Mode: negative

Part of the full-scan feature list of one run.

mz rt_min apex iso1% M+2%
662.205 4.30 2.7e1 - -
117.931 4.30 9.1e0 - -
798.312 4.30 5.1e0 - -
588.128 4.32 7.1e0 - -
132.869 4.32 5.1e0 - -
206.970 4.35 1.0e1 - -
173.872 4.35 8.8e0 - -
118.990 4.35 7.1e0 - -
943.346 4.36 3.5e1 - -
959.349 4.36 6.1e0 - -
778.271 4.36 1.9e1 - -
441.281 4.37 3.4e1 - -
740.217 4.37 9.1e0 - -
161.044 4.38 1.0e1 - -
113.025 4.38 9.1e0 - -
797.311 4.38 9.1e0 - -
476.175 4.39 2.4e1 - -
101.025 4.39 1.2e1 - -
404.086 4.40 3.8e1 - -
523.221 4.40 3.0e1 - -
179.056 4.40 2.8e1 - -
531.123 4.40 1.5e1 - -
143.040 4.40 7.1e0 - -
306.074 4.41 1.3e1 - -
134.986 4.41 8.1e0 - -
102.949 4.41 2.3e1 - -
100.934 4.41 4.1e0 - -
419.132 4.42 2.1e1 - -
115.924 4.42 1.1e1 - -
369.097 4.42 5.1e0 - -
510.190 4.43 3.1e1 - -
511.204 4.43 1.0e1 - -
103.921 4.44 1.0e1 - -
183.018 4.44 9.0e0 - -
777.257 4.46 2.1e1 - -
306.081 4.47 1.1e1 - -
831.269 4.49 3.0e0 - -
1025.250 4.51 1.2e1 - -
547.996 4.52 3.5e1 - -
562.993 4.52 2.6e1 - -
